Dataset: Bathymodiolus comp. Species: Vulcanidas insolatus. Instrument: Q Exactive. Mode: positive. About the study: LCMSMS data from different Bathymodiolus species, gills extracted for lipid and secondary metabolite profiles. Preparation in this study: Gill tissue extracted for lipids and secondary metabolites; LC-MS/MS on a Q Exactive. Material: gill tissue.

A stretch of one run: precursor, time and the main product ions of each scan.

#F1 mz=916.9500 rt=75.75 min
80.948 | 27; 90.977 | 94; 146.982 | 29; 158.964 | 56; 216.923 | 40; 226.952 | 100; 337.845 | 22; 381.871 | 43; 395.886 | 82; 409.902 | 83; 456.787 | 18; 484.820 | 17; 498.832 | 20; 512.848 | 25

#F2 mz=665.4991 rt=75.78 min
80.948 | 5; 90.977 | 13; 130.003 | 23; 148.013 | 100; 158.964 | 9; 198.957 | 10; 216.923 | 6; 226.952 | 12; 540.475 | 56; 541.478 | 10; 548.676 | 6; 558.486 | 78; 559.490 | 11

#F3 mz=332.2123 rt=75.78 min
98.985 | 3; 268.264 | 4; 269.267 | 9; 270.270 | 32; 271.273 | 3; 322.903 | 2; 332.212 | 100

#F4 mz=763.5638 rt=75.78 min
80.948 | 15; 90.977 | 54; 120.966 | 28; 158.964 | 37; 164.008 | 32; 198.974 | 100; 216.923 | 25; 216.985 | 12; 218.920 | 37; 226.952 | 87; 435.190 | 20; 621.485 | 12; 622.491 | 22; 763.561 | 91

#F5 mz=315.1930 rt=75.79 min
62.982 | 5; 66.950 | 8; 102.948 | 8; 116.964 | 5; 144.995 | 6; 163.006 | 8; 215.089 | 5; 240.232 | 7; 254.212 | 100; 254.248 | 52; 255.214 | 6; 255.251 | 5; 268.265 | 5; 269.267 | 38

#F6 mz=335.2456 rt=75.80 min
62.983 | 26; 80.948 | 18; 90.977 | 19; 208.883 | 8; 219.875 | 19; 236.879 | 10; 238.217 | 73; 250.894 | 10; 253.880 | 9; 254.889 | 8; 274.193 | 100; 303.141 | 35; 308.809 | 11; 324.900 | 10

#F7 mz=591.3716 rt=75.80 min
62.982 | 1; 80.948 | 4; 84.943 | 1; 90.977 | 14; 158.964 | 4; 216.922 | 5; 218.919 | 1; 226.951 | 5; 387.012 | 1; 511.686 | 1; 545.358 | 4; 591.371 | 100

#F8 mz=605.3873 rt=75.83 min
80.948 | 6; 90.977 | 9; 128.953 | 1; 158.964 | 4; 198.956 | 1; 206.894 | 2; 216.923 | 10; 226.951 | 4; 294.958 | 1; 405.873 | 1; 466.467 | 1; 525.030 | 1; 605.387 | 100

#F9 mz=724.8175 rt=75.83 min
90.977 | 52; 158.965 | 27; 226.952 | 34; 454.723 | 57; 468.738 | 100; 482.754 | 84; 484.733 | 21; 504.778 | 36; 519.767 | 19; 548.678 | 18; 556.716 | 19; 562.693 | 29; 576.707 | 37; 590.725 | 26

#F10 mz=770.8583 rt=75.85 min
80.948 | 10; 90.977 | 29; 158.964 | 24; 216.923 | 16; 226.952 | 100; 454.720 | 11; 468.738 | 38; 481.759 | 10; 482.754 | 88; 496.770 | 68; 498.750 | 13; 516.761 | 16; 558.808 | 11; 572.822 | 17

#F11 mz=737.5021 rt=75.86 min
80.948 | 6; 82.946 | 1; 90.977 | 17; 95.086 | 1; 120.967 | 1; 158.964 | 11; 198.957 | 1; 198.974 | 1; 216.923 | 6; 226.952 | 10; 494.740 | 1; 659.772 | 1; 687.473 | 1; 737.503 | 100

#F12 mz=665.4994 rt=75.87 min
80.948 | 5; 90.977 | 16; 130.003 | 24; 148.013 | 100; 158.964 | 7; 198.956 | 12; 216.923 | 6; 226.951 | 12; 540.476 | 61; 541.478 | 9; 548.677 | 8; 558.486 | 82; 559.490 | 15

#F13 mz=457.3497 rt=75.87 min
59.050 | 3; 80.948 | 3; 90.977 | 9; 107.967 | 2; 129.052 | 11; 203.882 | 3; 220.884 | 3; 250.894 | 3; 254.924 | 2; 275.940 | 1; 294.957 | 5; 308.938 | 1; 308.974 | 3; 457.350 | 100

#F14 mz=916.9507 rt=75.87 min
80.948 | 16; 90.977 | 85; 146.982 | 23; 158.964 | 57; 216.923 | 39; 226.952 | 100; 319.834 | 18; 337.845 | 19; 351.862 | 16; 381.872 | 29; 395.887 | 82; 409.903 | 61; 454.814 | 14; 470.810 | 13

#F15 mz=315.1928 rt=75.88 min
62.983 | 6; 84.081 | 4; 102.949 | 7; 116.964 | 5; 144.995 | 7; 163.006 | 8; 240.232 | 7; 254.212 | 100; 254.248 | 52; 255.158 | 6; 255.215 | 8; 268.264 | 5; 269.267 | 36; 270.243 | 6

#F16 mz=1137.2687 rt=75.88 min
80.949 | 3; 82.946 | 1; 90.977 | 19; 146.982 | 2; 158.964 | 15; 198.958 | 1; 214.904 | 1; 216.923 | 6; 224.236 | 1; 226.952 | 16; 327.881 | 1; 400.172 | 1; 858.093 | 1; 1137.268 | 100

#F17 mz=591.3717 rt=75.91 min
62.982 | 1; 80.949 | 7; 90.977 | 15; 158.964 | 10; 213.944 | 1; 216.922 | 5; 218.919 | 1; 226.952 | 8; 294.957 | 1; 387.010 | 3; 395.886 | 1; 455.001 | 1; 545.364 | 6; 591.371 | 100

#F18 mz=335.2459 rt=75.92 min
62.982 | 19; 80.949 | 14; 90.977 | 15; 132.959 | 8; 201.865 | 11; 208.883 | 9; 219.876 | 21; 226.893 | 8; 238.217 | 62; 250.893 | 9; 253.882 | 9; 274.193 | 100; 303.141 | 27; 308.807 | 10

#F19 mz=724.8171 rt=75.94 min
90.977 | 59; 158.964 | 36; 216.923 | 24; 226.951 | 43; 454.724 | 68; 468.739 | 100; 482.754 | 95; 484.736 | 24; 502.743 | 26; 504.779 | 33; 549.814 | 25; 562.693 | 36; 576.707 | 45; 590.720 | 28

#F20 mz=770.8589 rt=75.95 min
80.948 | 11; 90.977 | 33; 158.964 | 29; 216.923 | 17; 226.952 | 100; 468.738 | 47; 481.760 | 13; 482.754 | 98; 483.754 | 11; 495.773 | 10; 496.770 | 73; 498.751 | 16; 516.760 | 20; 572.823 | 20

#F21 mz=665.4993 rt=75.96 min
80.948 | 5; 90.977 | 19; 130.003 | 20; 148.013 | 100; 158.964 | 8; 198.956 | 10; 216.923 | 6; 226.952 | 13; 540.475 | 59; 541.478 | 11; 548.676 | 9; 558.486 | 80; 559.488 | 12

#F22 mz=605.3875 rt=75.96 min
57.071 | 1; 62.088 | 1; 80.948 | 8; 82.945 | 1; 90.977 | 7; 158.964 | 3; 206.894 | 3; 216.923 | 11; 226.951 | 4; 264.854 | 1; 324.911 | 1; 534.664 | 1; 552.876 | 1; 605.388 | 100

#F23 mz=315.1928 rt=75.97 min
62.982 | 6; 66.886 | 8; 102.949 | 11; 116.964 | 6; 144.995 | 6; 163.006 | 10; 197.920 | 7; 240.233 | 7; 254.212 | 100; 254.248 | 50; 255.216 | 6; 255.253 | 5; 269.267 | 41; 270.243 | 8

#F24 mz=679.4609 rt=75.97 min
90.977 | 9; 158.964 | 4; 216.923 | 3; 226.952 | 4; 528.688 | 3; 534.661 | 3; 546.669 | 3; 548.673 | 5; 560.711 | 4; 562.692 | 10; 576.708 | 11; 577.705 | 3; 578.685 | 3; 679.461 | 100

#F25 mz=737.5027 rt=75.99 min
62.983 | 2; 80.949 | 5; 90.977 | 18; 120.967 | 1; 146.983 | 1; 158.964 | 9; 164.009 | 2; 198.957 | 2; 198.975 | 3; 216.924 | 6; 218.922 | 1; 226.952 | 10; 496.733 | 1; 737.503 | 100

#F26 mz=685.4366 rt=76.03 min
80.948 | 10; 82.946 | 5; 90.977 | 27; 158.964 | 17; 198.958 | 1; 208.891 | 1; 216.923 | 24; 218.920 | 22; 226.952 | 30; 226.972 | 1; 685.436 | 100

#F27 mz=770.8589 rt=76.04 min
80.948 | 12; 90.977 | 35; 158.964 | 34; 184.074 | 9; 216.922 | 19; 226.952 | 100; 454.723 | 9; 468.739 | 37; 482.755 | 97; 496.770 | 70; 498.749 | 17; 516.760 | 14; 558.804 | 10; 572.824 | 20

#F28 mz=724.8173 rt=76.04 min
80.948 | 28; 90.977 | 65; 158.965 | 47; 216.923 | 26; 226.952 | 51; 454.722 | 80; 468.738 | 97; 482.754 | 100; 502.743 | 28; 504.781 | 32; 519.765 | 26; 562.693 | 44; 576.709 | 42; 590.723 | 29

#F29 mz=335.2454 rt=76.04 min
62.982 | 22; 80.948 | 21; 90.977 | 20; 132.959 | 9; 208.882 | 10; 219.875 | 19; 225.886 | 8; 236.878 | 10; 238.216 | 69; 253.881 | 9; 274.193 | 100; 303.141 | 31; 308.809 | 10; 320.904 | 9

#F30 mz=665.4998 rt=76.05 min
90.977 | 13; 130.003 | 24; 148.013 | 100; 158.964 | 8; 198.957 | 11; 216.923 | 7; 226.952 | 12; 540.476 | 61; 541.479 | 10; 548.671 | 6; 558.486 | 75; 559.488 | 12

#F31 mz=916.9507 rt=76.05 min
80.948 | 27; 90.977 | 88; 146.982 | 22; 158.964 | 59; 216.923 | 35; 226.952 | 96; 319.834 | 20; 337.846 | 20; 351.860 | 22; 381.871 | 48; 395.886 | 100; 409.902 | 89; 454.809 | 17; 484.821 | 16

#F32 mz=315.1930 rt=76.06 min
62.982 | 6; 84.081 | 4; 102.949 | 8; 116.964 | 5; 144.995 | 5; 163.006 | 8; 240.233 | 5; 254.212 | 100; 254.248 | 51; 255.157 | 5; 255.215 | 7; 269.267 | 32; 270.243 | 6; 270.271 | 5

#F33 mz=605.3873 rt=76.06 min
62.982 | 1; 80.948 | 8; 82.945 | 1; 90.977 | 7; 128.954 | 1; 158.964 | 4; 206.894 | 3; 216.923 | 11; 226.952 | 2; 236.821 | 1; 372.317 | 1; 456.172 | 1; 605.387 | 100

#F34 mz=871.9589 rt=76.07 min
80.948 | 18; 82.946 | 9; 90.977 | 67; 146.982 | 29; 158.965 | 37; 216.923 | 23; 218.920 | 8; 226.952 | 69; 423.833 | 21; 437.847 | 19; 481.873 | 40; 495.889 | 100; 496.892 | 21; 621.485 | 25

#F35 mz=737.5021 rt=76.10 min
62.983 | 3; 80.948 | 5; 90.977 | 17; 158.964 | 10; 164.009 | 2; 198.958 | 1; 198.975 | 4; 216.924 | 7; 226.952 | 13; 236.861 | 1; 339.158 | 2; 574.712 | 2; 597.487 | 1; 737.503 | 100

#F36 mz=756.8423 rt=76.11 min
80.948 | 39; 82.945 | 7; 90.977 | 100; 146.981 | 7; 158.964 | 55; 169.996 | 7; 184.073 | 37; 216.923 | 44; 226.952 | 51; 427.214 | 7; 468.740 | 8; 688.486 | 67; 689.490 | 15; 724.976 | 7

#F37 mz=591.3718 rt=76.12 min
71.086 | 1; 80.949 | 6; 82.945 | 1; 90.977 | 17; 158.964 | 7; 179.983 | 1; 216.923 | 5; 218.919 | 1; 226.952 | 7; 277.836 | 1; 280.940 | 1; 387.009 | 1; 545.362 | 5; 591.371 | 100

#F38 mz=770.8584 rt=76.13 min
80.948 | 10; 90.977 | 34; 158.964 | 26; 216.923 | 15; 226.951 | 100; 454.723 | 12; 468.739 | 45; 481.759 | 12; 482.754 | 96; 496.770 | 74; 498.748 | 19; 516.760 | 21; 558.807 | 13; 572.821 | 18

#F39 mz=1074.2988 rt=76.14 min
80.948 | 25; 82.946 | 5; 90.977 | 78; 158.964 | 54; 198.957 | 6; 216.923 | 29; 218.919 | 7; 226.951 | 73; 352.898 | 5; 625.324 | 5; 687.481 | 21; 812.524 | 7; 867.976 | 5; 1074.308 | 100

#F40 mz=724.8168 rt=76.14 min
90.977 | 60; 158.964 | 39; 226.952 | 32; 454.722 | 64; 456.702 | 27; 468.738 | 98; 482.754 | 100; 484.734 | 27; 504.780 | 36; 519.765 | 25; 544.791 | 24; 562.692 | 38; 576.708 | 42; 590.724 | 27

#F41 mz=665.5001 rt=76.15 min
80.948 | 6; 90.977 | 16; 130.003 | 19; 148.013 | 100; 158.964 | 10; 198.957 | 10; 216.923 | 6; 226.952 | 13; 530.665 | 4; 540.476 | 60; 541.480 | 10; 548.676 | 7; 558.486 | 76; 559.489 | 12

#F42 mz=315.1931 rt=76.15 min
62.983 | 7; 84.081 | 5; 102.949 | 7; 116.964 | 5; 144.995 | 5; 163.006 | 8; 240.233 | 5; 254.212 | 100; 254.248 | 51; 255.157 | 6; 255.216 | 8; 269.267 | 34; 270.243 | 7; 270.270 | 6

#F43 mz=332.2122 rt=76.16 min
98.985 | 3; 268.264 | 4; 269.267 | 10; 270.270 | 33; 271.273 | 3; 322.902 | 2; 332.212 | 100

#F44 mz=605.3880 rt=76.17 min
62.982 | 1; 80.948 | 7; 90.977 | 8; 128.954 | 1; 158.964 | 5; 206.894 | 4; 216.922 | 11; 226.952 | 5; 232.908 | 1; 275.891 | 1; 279.123 | 1; 405.871 | 1; 412.882 | 1; 605.387 | 100

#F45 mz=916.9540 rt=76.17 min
80.948 | 25; 90.977 | 75; 158.964 | 49; 216.922 | 32; 226.952 | 96; 319.834 | 22; 337.844 | 17; 351.861 | 22; 381.871 | 41; 395.886 | 100; 409.902 | 61; 454.808 | 21; 470.805 | 17; 512.848 | 19

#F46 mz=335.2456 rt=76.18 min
62.982 | 23; 80.949 | 19; 90.977 | 19; 102.949 | 9; 201.864 | 9; 219.875 | 24; 236.878 | 9; 238.217 | 68; 250.894 | 9; 253.880 | 12; 254.888 | 9; 274.193 | 100; 303.141 | 37; 308.808 | 13

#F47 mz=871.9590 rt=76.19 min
80.948 | 24; 86.097 | 9; 90.977 | 52; 146.982 | 28; 158.964 | 35; 216.922 | 29; 218.919 | 8; 226.952 | 63; 423.833 | 22; 437.849 | 18; 481.874 | 32; 495.889 | 100; 496.892 | 16; 621.488 | 29

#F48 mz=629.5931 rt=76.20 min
80.948 | 23; 82.945 | 8; 90.977 | 63; 158.964 | 31; 216.923 | 23; 218.920 | 5; 226.952 | 42; 240.232 | 100; 241.236 | 10; 268.263 | 94; 269.267 | 5; 301.141 | 22; 301.285 | 41; 329.316 | 35

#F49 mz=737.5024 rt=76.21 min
62.982 | 2; 80.949 | 6; 90.977 | 15; 120.967 | 1; 146.982 | 1; 158.964 | 12; 164.008 | 1; 198.957 | 2; 198.974 | 1; 216.923 | 6; 218.921 | 2; 226.952 | 10; 494.737 | 1; 737.503 | 100

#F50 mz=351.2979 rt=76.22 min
139.016 | 9; 272.982 | 7; 274.979 | 12; 290.245 | 100; 291.249 | 8; 336.275 | 6; 351.298 | 16

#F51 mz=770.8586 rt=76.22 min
90.977 | 31; 158.964 | 32; 216.923 | 17; 226.952 | 89; 454.721 | 12; 468.739 | 36; 481.756 | 14; 482.755 | 100; 483.753 | 10; 496.770 | 71; 498.751 | 16; 516.760 | 22; 558.808 | 10; 572.823 | 18

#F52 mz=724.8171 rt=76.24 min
80.948 | 26; 90.977 | 52; 158.964 | 33; 226.952 | 41; 440.707 | 21; 454.722 | 64; 468.739 | 92; 482.754 | 100; 484.732 | 25; 502.743 | 26; 504.781 | 34; 562.692 | 40; 576.709 | 46; 590.727 | 28

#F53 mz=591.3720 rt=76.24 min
79.878 | 1; 80.948 | 5; 82.945 | 1; 90.977 | 10; 158.964 | 5; 164.921 | 1; 216.922 | 3; 226.952 | 5; 297.805 | 1; 375.025 | 1; 387.013 | 2; 453.751 | 1; 545.360 | 4; 591.371 | 100

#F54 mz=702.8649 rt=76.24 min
80.948 | 9; 90.977 | 31; 158.964 | 34; 216.923 | 13; 226.951 | 100

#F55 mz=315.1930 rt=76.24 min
62.982 | 7; 66.952 | 8; 102.949 | 6; 116.964 | 6; 144.995 | 5; 163.006 | 7; 197.920 | 5; 240.232 | 6; 254.212 | 100; 254.248 | 52; 255.158 | 5; 255.214 | 9; 269.267 | 43; 270.243 | 6

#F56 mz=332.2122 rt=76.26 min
98.985 | 3; 268.263 | 4; 269.267 | 9; 270.270 | 33; 271.273 | 3; 332.212 | 100

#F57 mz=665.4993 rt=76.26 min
80.948 | 6; 90.977 | 14; 130.003 | 21; 148.013 | 100; 158.964 | 9; 198.956 | 10; 216.923 | 7; 226.952 | 14; 540.475 | 60; 541.477 | 8; 548.677 | 9; 558.486 | 83; 559.489 | 14

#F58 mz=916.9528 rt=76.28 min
80.949 | 30; 90.977 | 99; 146.982 | 18; 158.964 | 53; 216.924 | 34; 226.952 | 100; 319.835 | 18; 337.845 | 29; 351.861 | 20; 381.872 | 48; 395.887 | 99; 409.902 | 83; 440.791 | 19; 470.803 | 23

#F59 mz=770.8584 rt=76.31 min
90.977 | 27; 158.964 | 24; 216.923 | 15; 226.952 | 83; 454.722 | 10; 468.739 | 43; 481.757 | 10; 482.754 | 100; 483.757 | 9; 496.771 | 69; 498.749 | 21; 516.761 | 17; 558.808 | 11; 572.824 | 16

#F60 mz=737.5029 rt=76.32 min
62.983 | 1; 80.948 | 5; 82.945 | 1; 90.977 | 16; 109.081 | 1; 146.982 | 1; 158.964 | 8; 184.074 | 1; 198.958 | 1; 198.974 | 3; 216.923 | 5; 226.952 | 11; 606.694 | 1; 737.503 | 100

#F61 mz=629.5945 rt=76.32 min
80.948 | 21; 82.946 | 5; 90.977 | 65; 158.964 | 34; 216.923 | 25; 218.920 | 4; 226.952 | 35; 240.232 | 92; 268.264 | 100; 269.267 | 5; 290.246 | 4; 301.142 | 26; 301.284 | 32; 329.316 | 28

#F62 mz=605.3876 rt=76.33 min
80.948 | 6; 82.945 | 1; 90.977 | 6; 105.070 | 1; 128.954 | 1; 137.133 | 1; 158.964 | 4; 206.893 | 2; 216.923 | 11; 226.951 | 3; 274.882 | 1; 405.870 | 1; 534.667 | 1; 605.387 | 100

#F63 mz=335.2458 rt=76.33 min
62.983 | 23; 80.948 | 20; 90.977 | 18; 201.865 | 10; 219.875 | 24; 225.888 | 9; 236.879 | 9; 238.217 | 63; 250.893 | 10; 254.889 | 10; 274.193 | 100; 303.141 | 35; 308.807 | 13; 309.817 | 9

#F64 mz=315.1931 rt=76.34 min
62.982 | 7; 102.949 | 8; 116.964 | 5; 144.995 | 5; 163.006 | 9; 197.920 | 5; 240.233 | 7; 254.212 | 100; 254.248 | 56; 255.157 | 5; 255.215 | 6; 269.267 | 37; 270.245 | 6; 270.270 | 6

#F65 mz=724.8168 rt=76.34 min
90.977 | 76; 158.964 | 36; 226.952 | 40; 454.723 | 63; 468.738 | 100; 482.754 | 94; 484.735 | 33; 502.741 | 26; 504.781 | 38; 519.767 | 26; 544.792 | 28; 562.693 | 41; 576.707 | 44; 590.721 | 28

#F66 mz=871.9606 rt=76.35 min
80.949 | 17; 86.097 | 7; 90.977 | 67; 146.982 | 17; 158.964 | 47; 216.923 | 26; 226.952 | 50; 423.833 | 19; 437.847 | 7; 481.876 | 31; 495.890 | 100; 496.892 | 9; 621.482 | 22; 687.476 | 7

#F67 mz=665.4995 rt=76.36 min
80.949 | 5; 90.977 | 15; 130.003 | 22; 148.013 | 100; 158.964 | 7; 198.957 | 11; 216.923 | 6; 226.952 | 12; 540.475 | 58; 541.476 | 9; 548.676 | 7; 558.486 | 77; 559.490 | 11

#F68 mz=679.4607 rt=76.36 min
90.977 | 9; 158.964 | 4; 216.922 | 3; 226.951 | 5; 528.688 | 5; 534.660 | 5; 546.670 | 3; 548.675 | 5; 560.694 | 4; 562.691 | 10; 576.706 | 11; 577.706 | 4; 578.687 | 4; 679.461 | 100

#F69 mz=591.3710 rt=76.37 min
80.949 | 5; 82.945 | 1; 90.977 | 11; 158.964 | 5; 216.922 | 4; 218.918 | 1; 226.951 | 5; 233.854 | 1; 269.895 | 1; 279.922 | 1; 387.011 | 1; 439.913 | 1; 545.366 | 5; 591.370 | 100

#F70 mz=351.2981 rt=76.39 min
139.016 | 8; 272.981 | 5; 274.980 | 11; 290.245 | 100; 291.249 | 7; 292.261 | 5; 336.275 | 7; 351.299 | 13

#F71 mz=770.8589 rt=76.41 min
90.977 | 29; 158.964 | 26; 184.073 | 9; 216.923 | 16; 226.952 | 89; 454.725 | 12; 468.738 | 37; 481.760 | 12; 482.754 | 100; 496.770 | 80; 498.753 | 13; 516.760 | 21; 558.805 | 11; 572.822 | 16

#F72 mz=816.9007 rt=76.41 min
80.949 | 35; 90.977 | 100; 146.982 | 46; 158.964 | 54; 216.923 | 51; 226.952 | 87; 386.785 | 35; 400.798 | 49; 414.819 | 39; 420.791 | 31; 423.834 | 36; 437.848 | 29; 495.890 | 94; 496.770 | 46

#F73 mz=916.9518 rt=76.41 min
80.948 | 20; 90.977 | 85; 146.982 | 22; 158.964 | 59; 216.923 | 25; 226.952 | 100; 337.845 | 23; 351.862 | 19; 381.871 | 42; 395.887 | 85; 409.901 | 64; 427.913 | 16; 470.802 | 16; 512.851 | 16

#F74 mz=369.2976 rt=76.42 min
59.050 | 2; 80.948 | 5; 90.977 | 11; 101.060 | 4; 164.921 | 10; 183.063 | 4; 232.908 | 5; 285.816 | 8; 287.831 | 3; 297.817 | 3; 308.843 | 3; 326.853 | 4; 344.864 | 6; 369.298 | 100

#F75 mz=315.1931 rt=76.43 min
62.982 | 6; 66.886 | 8; 102.949 | 6; 116.964 | 6; 144.995 | 6; 163.005 | 10; 240.232 | 7; 254.212 | 100; 254.249 | 53; 255.215 | 8; 255.251 | 5; 269.267 | 38; 270.243 | 8; 270.271 | 5

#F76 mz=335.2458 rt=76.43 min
62.983 | 19; 80.948 | 18; 90.977 | 18; 201.865 | 9; 208.884 | 9; 219.875 | 22; 226.894 | 9; 236.878 | 9; 238.217 | 59; 253.880 | 9; 274.193 | 100; 303.141 | 36; 308.807 | 9; 324.900 | 9

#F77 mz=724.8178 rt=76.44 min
90.977 | 57; 158.964 | 25; 216.923 | 22; 226.951 | 31; 454.722 | 59; 468.739 | 86; 482.753 | 100; 484.733 | 21; 502.749 | 22; 504.781 | 36; 544.790 | 26; 562.692 | 35; 576.708 | 46; 590.723 | 27

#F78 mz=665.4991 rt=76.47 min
80.948 | 6; 90.977 | 16; 130.003 | 21; 148.013 | 100; 158.964 | 10; 198.956 | 11; 216.923 | 6; 226.952 | 12; 540.475 | 55; 541.479 | 10; 548.676 | 7; 558.485 | 78; 559.487 | 13

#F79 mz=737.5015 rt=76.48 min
62.982 | 2; 80.948 | 7; 90.977 | 16; 158.964 | 11; 164.009 | 1; 198.957 | 1; 198.975 | 1; 216.923 | 6; 218.920 | 1; 226.951 | 11; 496.737 | 1; 560.698 | 1; 664.034 | 1; 737.502 | 100

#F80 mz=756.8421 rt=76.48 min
80.948 | 32; 82.945 | 7; 86.097 | 6; 90.977 | 100; 146.982 | 18; 158.964 | 58; 184.073 | 41; 216.922 | 48; 218.921 | 7; 226.951 | 66; 482.757 | 6; 562.686 | 6; 688.484 | 72; 689.490 | 23

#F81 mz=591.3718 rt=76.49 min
62.982 | 1; 80.948 | 6; 89.060 | 1; 90.977 | 16; 158.964 | 8; 216.923 | 6; 218.917 | 1; 226.952 | 8; 371.829 | 1; 387.012 | 1; 405.869 | 1; 455.235 | 1; 545.359 | 4; 591.370 | 100

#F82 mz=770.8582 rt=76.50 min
90.977 | 26; 158.964 | 30; 216.923 | 15; 226.952 | 96; 454.722 | 13; 468.738 | 46; 481.758 | 10; 482.754 | 100; 483.754 | 10; 496.770 | 88; 498.749 | 18; 516.759 | 19; 558.806 | 11; 572.822 | 24

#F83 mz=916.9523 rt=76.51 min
80.949 | 25; 90.977 | 100; 158.964 | 54; 216.923 | 32; 226.952 | 100; 319.834 | 22; 337.846 | 23; 381.871 | 49; 395.887 | 98; 409.903 | 66; 456.787 | 11; 470.803 | 16; 498.837 | 10; 512.855 | 16

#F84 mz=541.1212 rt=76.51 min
59.050 | 4; 64.978 | 3; 80.949 | 14; 82.945 | 10; 89.060 | 5; 90.977 | 23; 158.964 | 9; 200.953 | 4; 216.922 | 3; 218.921 | 5; 355.137 | 5; 398.012 | 4; 440.757 | 3; 541.121 | 100

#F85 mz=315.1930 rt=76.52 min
62.982 | 5; 67.083 | 7; 102.949 | 8; 144.995 | 6; 163.005 | 7; 240.233 | 6; 254.212 | 100; 254.248 | 52; 255.157 | 6; 255.215 | 9; 268.264 | 6; 269.267 | 33; 270.243 | 6; 270.271 | 6

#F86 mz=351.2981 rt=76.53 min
139.016 | 8; 272.983 | 5; 274.980 | 12; 290.245 | 100; 291.249 | 8; 336.275 | 6; 351.298 | 13

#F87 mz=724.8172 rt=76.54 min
80.948 | 22; 90.977 | 57; 158.964 | 29; 226.952 | 37; 454.722 | 71; 456.702 | 23; 468.739 | 100; 482.754 | 76; 484.735 | 22; 504.781 | 30; 544.789 | 22; 562.694 | 34; 576.706 | 48; 590.727 | 24

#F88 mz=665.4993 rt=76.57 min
80.948 | 5; 90.977 | 13; 130.003 | 20; 148.013 | 100; 158.964 | 9; 198.957 | 10; 216.923 | 6; 226.951 | 12; 540.475 | 61; 541.479 | 9; 548.675 | 8; 558.486 | 83; 559.490 | 12

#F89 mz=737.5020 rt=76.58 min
62.983 | 1; 80.949 | 6; 82.946 | 1; 90.977 | 16; 158.964 | 10; 164.008 | 1; 198.958 | 2; 198.976 | 5; 213.944 | 1; 216.923 | 6; 218.920 | 1; 226.952 | 12; 339.157 | 1; 737.503 | 100

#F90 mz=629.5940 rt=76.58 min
80.948 | 26; 82.945 | 14; 90.977 | 71; 158.964 | 39; 216.923 | 28; 218.920 | 11; 226.952 | 47; 240.232 | 86; 268.263 | 100; 301.142 | 24; 301.285 | 34; 329.317 | 25

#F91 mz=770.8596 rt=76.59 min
90.977 | 27; 158.964 | 28; 216.923 | 16; 226.952 | 91; 454.722 | 11; 468.738 | 43; 481.758 | 10; 482.754 | 100; 483.756 | 10; 496.770 | 69; 498.750 | 21; 516.760 | 14; 558.804 | 10; 572.820 | 18
